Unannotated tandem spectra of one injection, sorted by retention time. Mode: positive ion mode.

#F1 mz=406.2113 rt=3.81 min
89.0593:42 133.0827:47 144.0743:40 202.0289:39 255.9388:28 336.9696:40 372.8712:30 403.2048:52 403.7042:118 404.2124:65 404.6968:33 406.2152:999

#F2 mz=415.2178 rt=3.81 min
69.0317:63 83.0491:56 87.0431:42 89.0579:60 111.0423:41 133.0857:40 144.0750:66 214.9202:39 221.1053:999 222.1079:190 247.1191:85 269.0715:207 270.0778:63 270.9379:37 303.1386:39 305.1683:39 322.1575:39 366.1779:472 367.1832:114 393.2049:52

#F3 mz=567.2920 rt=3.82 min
89.0571:14 90.0630:13 95.0472:16 133.0848:25 199.0989:17 288.1487:13 344.1873:14 564.2899:105 564.7943:79 565.2234:15 565.2844:36 567.2982:999

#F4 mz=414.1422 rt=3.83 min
172.0953:43 221.1052:999 222.1086:173 247.1208:149 248.1243:28 269.0723:42 366.1791:91 414.1469:33

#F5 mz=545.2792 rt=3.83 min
89.0580:16 133.0848:10 177.1102:15 217.1017:5 287.1509:6 349.1802:10 437.2245:7 535.7557:5 542.2769:107 542.7788:75 543.2759:29 545.2845:999

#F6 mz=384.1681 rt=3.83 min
70.0641:26 120.0758:26 158.1165:101 159.1170:30 176.0822:29 183.0237:34 210.0354:279 211.0400:50 219.0870:31 221.1040:578 222.1080:106 247.1216:236 253.0779:999 254.0784:272 255.0702:66 279.0940:306 279.2734:29 280.0982:102 288.8977:28 307.9305:38 312.9089:30 384.1731:26

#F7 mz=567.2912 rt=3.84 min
87.0426:23 89.0599:20 133.0832:21 159.1022:31 177.1073:36 261.1306:19 273.1400:20 287.1464:23 326.0851:20 327.2032:20 331.1726:20 375.1942:34 387.1718:18 393.2086:20 463.2564:20 464.3804:19 482.5454:21 564.2913:96 564.7864:26 565.2830:99 567.2980:999

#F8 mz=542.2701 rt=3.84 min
89.0583:76 95.0473:41 133.0837:88 143.1143:34 199.0938:28 217.1008:50 243.1141:30 261.1308:63 327.2004:37 393.2079:33 395.2278:25 437.2289:55 499.2680:29 535.7538:23 542.2755:999

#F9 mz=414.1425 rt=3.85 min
172.0947:42 221.1053:999 222.1087:175 247.1214:150 248.1243:28 269.0718:35 366.1792:89 367.1818:22 414.1465:29

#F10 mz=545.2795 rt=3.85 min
89.0587:43 111.0424:12 113.0574:8 133.0836:68 134.0871:6 173.0725:7 177.1092:19 195.1230:12 217.1046:9 239.1477:10 243.1201:16 253.0733:7 283.1750:9 287.1445:17 305.1464:6 331.1661:7 349.1792:6 375.2050:6 419.2375:8 437.2317:13 463.2661:6 522.5191:6 534.2931:10 542.2715:68 542.7790:56 543.2842:46 543.7795:21 545.2845:999

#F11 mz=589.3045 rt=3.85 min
89.0600:17 133.0854:25 200.1006:11 229.1580:25 261.1234:12 283.1750:14 375.2016:12 578.3204:19 578.7753:15 586.3015:142 586.8049:102 587.3203:13 587.8043:17 589.3113:999

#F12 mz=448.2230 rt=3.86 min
317.2507:23 445.2114:56 445.7145:47 448.2292:999

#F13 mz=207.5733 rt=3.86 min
83.0587:79 84.0797:118 84.9584:188 113.1059:530 123.0543:78 124.0831:61 146.0869:111 149.0085:75 151.0513:147 154.0647:183 169.0648:54 171.0238:74 177.0525:119 178.0623:904 179.0634:301 196.0748:999 197.0279:68 198.0352:568 199.0379:177

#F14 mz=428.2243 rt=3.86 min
133.0821:37 324.0468:31 339.8302:34 426.2087:150 428.2281:999

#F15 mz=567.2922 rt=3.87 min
89.0582:14 133.0830:11 271.0581:517 272.0610:84 433.1096:14 564.2892:101 564.7922:74 565.1503:13 565.2903:23 567.2980:999

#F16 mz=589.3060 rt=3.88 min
87.0429:18 89.0589:88 100.0518:17 111.0421:22 113.0581:17 131.0703:18 133.0845:121 177.1101:61 195.1188:13 217.1074:16 239.1457:35 243.1208:19 287.1522:35 293.0432:13 317.0802:60 327.1962:18 331.1767:30 332.1729:13 350.1797:14 375.1953:14 463.7553:15 505.1009:19 529.9240:13 579.3199:13 586.3022:108 586.8047:96 587.1356:346 587.3062:77 589.3098:999

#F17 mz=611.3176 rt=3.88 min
173.0749:11 217.1054:11 261.1250:10 305.1537:10 349.1741:9 397.0503:13 567.2888:10 567.8030:9 600.3209:10 608.3144:90 608.8209:75 609.1296:8 609.3188:39 611.3239:999

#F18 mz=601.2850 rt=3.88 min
81.0314:50 87.0431:58 89.0596:106 111.0420:74 131.0693:65 133.0853:189 157.0848:52 177.1062:138 208.0990:88 217.1022:109 261.1272:121 305.1575:61 306.1564:44 349.1786:136 393.2074:64 394.2098:53 437.2335:72 470.2763:57 481.2560:50 567.2990:999 567.7999:383 568.3021:247 569.3019:48 575.2776:294 575.7820:189 576.2823:84 577.2838:39 578.2898:94

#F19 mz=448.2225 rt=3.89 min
87.0439:289 89.0590:249 99.0418:150 122.0625:141 133.0839:335 166.0829:160 270.0580:163 311.8227:163 349.1787:158 376.1966:143 448.2231:999

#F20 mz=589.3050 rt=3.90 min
89.0582:23 133.0839:28 177.1109:8 195.1229:7 243.1153:5 261.1351:8 317.0840:9 437.2324:6 481.2591:6 578.8218:6 586.3035:153 586.8044:79 587.1385:72 587.3075:24 589.3110:999

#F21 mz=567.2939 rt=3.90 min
89.0592:51 133.0836:69 177.1074:20 271.0584:999 272.0616:139 273.0634:23 433.1120:28 564.2894:64 564.7912:37 567.2981:583

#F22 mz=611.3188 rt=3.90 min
89.0577:39 131.0671:37 133.0841:63 134.0840:10 177.1121:42 219.1233:13 239.1447:24 261.1260:11 271.0531:13 283.1720:28 287.1463:14 335.9279:10 608.3181:94 608.8180:129 609.3196:69 609.3688:11 611.3246:999

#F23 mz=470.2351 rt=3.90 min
120.0821:32 263.1299:34 423.6727:36 467.2288:113 467.7315:34 468.2418:65 470.2394:999

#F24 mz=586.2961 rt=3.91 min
87.0408:26 89.0583:92 111.0409:19 133.0840:107 177.1096:24 221.1381:20 261.1259:46 271.0582:30 293.0407:19 305.1559:30 317.0833:37 349.1771:51 351.1799:17 393.2071:39 396.2231:15 462.8964:18 481.2602:21 510.9521:17 578.3215:26 579.3240:20 586.3037:999

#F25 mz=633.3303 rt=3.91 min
87.0434:17 89.0575:34 120.0796:12 133.0851:17 177.1100:31 217.1008:11 287.1500:12 305.1670:12 428.9577:13 437.2295:13 463.2590:11 555.7745:11 557.2040:12 622.0311:15 622.8406:10 630.3317:128 630.8345:92 631.3337:43 631.8268:27 633.3378:999

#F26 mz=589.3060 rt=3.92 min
89.0592:28 133.0846:35 177.1108:19 199.0936:7 217.1029:6 287.1497:6 317.0852:5 349.1831:7 393.2067:9 437.2394:7 586.3022:129 586.8029:67 587.1343:15 587.3073:31 589.3110:999

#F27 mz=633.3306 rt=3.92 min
89.0595:20 129.0522:9 133.0838:43 134.0855:12 177.1114:23 200.9479:11 243.1249:9 244.1233:10 305.1570:17 437.2323:12 445.5475:9 525.2877:9 528.6725:9 568.3120:9 622.3433:10 623.3497:9 630.3303:149 630.8287:111 631.3288:48 631.8273:23 633.3376:999

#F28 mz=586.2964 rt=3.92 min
73.0277:33 83.0476:28 87.0464:37 89.0589:187 111.0401:27 129.0513:34 131.0673:25 133.0841:348 137.0565:32 144.0759:55 175.0927:33 177.1109:99 195.1178:28 215.9602:26 217.0999:35 243.1227:32 261.1309:48 265.1587:26 287.1476:94 305.1582:31 317.0825:27 327.2030:68 331.1723:61 332.1766:35 349.1813:29 371.2306:37 393.2049:82 463.2464:47 481.2646:45 565.3046:25 578.3300:43 578.8014:27 586.3041:999

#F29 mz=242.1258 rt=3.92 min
91.0506:33 115.0511:417 116.0602:642 117.0604:86 125.0116:48 132.0796:155 133.0859:159 139.0299:34 141.0228:40 143.0621:44 151.0276:151 152.0355:70 153.0307:131 155.0278:45 168.0554:999 169.0580:38 170.0541:115 216.9438:35

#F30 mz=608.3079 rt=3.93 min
87.0418:23 89.0588:126 99.0432:25 130.0467:22 133.0837:120 155.0679:20 177.1106:68 230.1063:25 261.1270:86 287.1508:38 305.1524:63 327.2012:22 375.2026:29 393.2021:40 437.2452:30 478.2321:20 565.2996:23 586.2994:22 600.3342:96 600.8383:23 608.3149:999

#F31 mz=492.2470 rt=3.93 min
129.0518:23 129.1013:26 133.0830:22 392.9694:26 472.1549:28 492.2527:999

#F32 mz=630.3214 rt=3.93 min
89.0602:274 111.0421:102 133.0834:388 137.0576:135 144.0742:112 177.1109:84 243.1190:117 288.9227:138 320.1605:90 327.1985:130 353.1813:77 469.3558:78 481.2506:82 508.1455:91 619.3284:77 630.3286:999

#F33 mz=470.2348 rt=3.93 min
89.0595:149 133.0869:294 177.1116:151 192.9442:134 470.2402:999

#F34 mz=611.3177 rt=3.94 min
89.0586:13 133.0835:17 177.1087:9 199.0943:5 217.1037:7 261.1255:6 305.1582:8 393.2100:8 437.2317:7 608.3152:164 608.8190:89 609.3154:36 609.8149:13 611.3242:999

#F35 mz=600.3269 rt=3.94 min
73.0273:88 87.0431:142 89.0586:999 95.0487:76 111.0412:118 131.0714:89 133.0844:838 155.0674:82 166.0912:80 173.0782:205 177.1099:171 199.0930:81 217.1006:297 239.1433:95 243.1205:170 261.1287:533 283.1740:78 287.1509:80 288.1487:94 305.1576:291 309.1595:93 331.1721:155 349.1811:524 375.2009:225 391.1991:94 393.2075:505 394.2075:115 415.1908:128 437.2365:760 477.2286:79 481.2592:236 503.2431:131 525.2871:204 552.9207:80 597.2980:171 600.3351:161

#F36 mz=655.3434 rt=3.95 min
89.0581:23 131.0704:10 133.0843:22 177.1082:10 305.1490:11 349.1808:11 437.2282:9 503.2670:11 526.2798:8 570.5195:9 589.3213:7 589.8204:12 608.7850:9 634.3242:9 652.3417:181 652.8455:145 653.3450:55 655.3501:999

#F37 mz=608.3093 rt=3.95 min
89.0585:125 95.0480:20 133.0840:123 155.0740:21 177.1100:86 178.1089:21 195.1215:15 199.0933:20 217.1070:18 243.1177:15 261.1258:20 287.1408:31 305.1558:35 306.1594:26 326.9106:14 331.1702:31 349.1822:16 375.2084:14 376.0907:15 376.1956:16 393.2102:28 394.2084:21 437.2319:15 481.2634:26 507.2822:14 525.2841:23 600.3314:18 608.3165:999

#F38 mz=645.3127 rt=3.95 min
87.0414:54 89.0588:129 111.0430:61 133.0834:289 173.0768:61 177.1078:92 217.1013:54 221.1333:59 261.1262:63 283.1708:42 287.1405:57 305.1545:72 331.1770:57 349.1794:88 375.2024:50 393.2118:127 394.2133:37 437.2338:253 438.2472:56 481.2562:46 525.2858:39 597.2866:37 609.3115:59 611.3231:999 611.8250:529 612.3292:282 612.8293:116 619.3083:704 619.8092:333 619.9225:41 620.3076:170 620.8025:41 622.8202:48 627.8057:37 634.8265:43

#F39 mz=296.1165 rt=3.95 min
84.9590:56 158.9279:38 183.0217:96 184.0296:31 209.0256:125 210.0347:999 211.0339:262 212.0330:88 213.0334:36 214.0457:34 221.1039:233 227.0596:41 247.1224:86 253.0781:186 254.0823:88 279.0931:34 296.1193:118

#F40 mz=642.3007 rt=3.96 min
89.0583:90 133.0841:303 157.0837:60 177.1103:153 217.1025:104 261.1305:55 305.1534:151 331.1721:60 349.1842:118 376.2103:51 393.2122:122 419.2187:70 437.2357:165 481.2625:65 507.9753:49 521.2532:46 525.2858:195 544.7507:48 569.3309:65 610.3190:48 611.3247:999 611.8292:509 612.3360:247 619.3077:924 619.8068:545 620.3099:150 622.3460:50 638.8057:103 639.3143:128 639.8214:54 640.3248:56

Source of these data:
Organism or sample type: Homo sapiens
Instrument: maXis
Material: feces
Clinical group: Crohn's disease
Data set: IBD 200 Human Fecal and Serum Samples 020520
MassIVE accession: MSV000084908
